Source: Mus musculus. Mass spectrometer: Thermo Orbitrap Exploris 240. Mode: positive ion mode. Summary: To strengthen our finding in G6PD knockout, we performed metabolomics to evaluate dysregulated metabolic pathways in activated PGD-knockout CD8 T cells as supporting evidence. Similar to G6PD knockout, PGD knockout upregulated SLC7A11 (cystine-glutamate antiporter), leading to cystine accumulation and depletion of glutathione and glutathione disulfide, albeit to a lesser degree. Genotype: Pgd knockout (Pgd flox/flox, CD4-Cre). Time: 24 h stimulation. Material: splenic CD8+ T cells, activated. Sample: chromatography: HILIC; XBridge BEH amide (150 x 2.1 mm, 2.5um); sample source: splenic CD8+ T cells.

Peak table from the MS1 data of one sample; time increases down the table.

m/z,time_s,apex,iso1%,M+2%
920.464,946,3.0e5,-,-
592.940,946,2.9e5,-,-
574.945,946,2.8e5,-,-
802.020,946,2.8e5,-,-
584.984,946,2.7e5,-,-
226.982,946,2.7e5,-,-
456.950,946,2.3e5,-,-
582.996,946,2.3e5,-,-
474.002,946,2.2e5,-,-
973.447,946,2.2e5,-,-
555.001,946,2.0e5,-,-
527.937,946,1.8e5,-,-
780.922,946,1.6e5,-,-
436.012,946,1.4e5,-,-
868.987,946,1.3e5,-,-
638.013,947,6.3e5,52,-
551.940,947,5.7e5,-,-
814.000,947,4.7e5,-,-
972.946,947,4.4e5,-,-
416.466,947,4.3e5,-,-
960.965,947,3.8e5,-,-
914.904,947,3.6e5,-,-
292.951,947,3.5e5,-,-
476.963,947,3.0e5,-,-
410.939,947,2.8e5,-,-
543.982,947,2.7e5,-,-
187.007,947,2.6e5,-,-
678.932,947,2.5e5,-,-
679.516,947,2.4e5,-,-
597.513,947,2.1e5,-,-
949.485,947,1.9e5,-,-
600.970,947,1.8e5,-,-
393.210,947,1.6e5,-,-
486.935,947,1.6e5,-,-
488.943,947,1.4e5,-,-
680.910,947,1.4e5,-,-
334.956,947,1.3e5,-,-
902.924,948,5.5e5,-,-
780.420,948,4.4e5,-,-
128.958,948,3.7e5,-,-
511.928,948,2.6e5,-,-
444.944,948,2.6e5,-,-
459.950,948,2.3e5,-,-
792.892,948,2.2e5,-,-
538.928,948,1.9e5,-,-
328.936,949,6.4e5,-,-
545.890,949,6.3e5,-,-
602.923,949,5.7e5,-,-
627.893,949,4.9e5,-,-
432.922,949,4.5e5,-,-
470.926,949,4.4e5,-,-
428.935,949,3.3e5,-,-
226.981,949,2.9e5,-,-
516.904,949,2.8e5,-,-
751.399,949,2.8e5,-,-
130.958,949,2.4e5,-,-
552.440,949,1.8e5,-,-
482.417,949,1.8e5,-,-
546.390,949,1.5e5,-,-
516.869,949,1.4e5,-,-
252.953,949,1.3e5,-,-
400.929,949,1.3e5,-,-
534.899,950,6.1e5,-,-
648.892,950,4.5e5,-,-
227.983,950,3.8e5,-,-
557.871,950,3.1e5,-,-
434.900,950,3.0e5,-,-
451.906,950,3.0e5,-,-
544.907,950,2.9e5,-,-
587.881,950,2.8e5,-,-
698.904,950,2.7e5,-,-
463.887,950,2.6e5,-,-
399.913,950,2.4e5,-,-
640.863,950,2.2e5,-,-
523.908,950,2.0e5,-,-
292.972,950,2.0e5,-,-
387.933,950,1.8e5,-,-
670.873,950,1.4e5,-,-
535.399,950,1.4e5,-,-
378.921,951,5.0e5,-,-
411.894,951,4.4e5,-,-
453.886,951,4.0e5,-,-
308.908,951,4.0e5,-,-
452.896,951,3.8e5,-,-
369.903,951,3.5e5,-,-
535.889,951,3.0e5,-,-
506.868,951,2.8e5,-,-
547.869,951,2.7e5,-,-
412.884,951,2.4e5,-,-
464.876,951,2.2e5,-,-
505.878,951,2.2e5,-,-
566.889,951,1.9e5,-,-
650.872,951,1.7e5,-,-
734.849,951,1.5e5,-,-
732.876,951,1.5e5,-,-
652.847,951,1.5e5,-,-
456.883,951,1.4e5,-,-
446.846,952,6.4e5,-,-
462.904,952,3.3e5,-,-
251.944,952,3.1e5,-,-
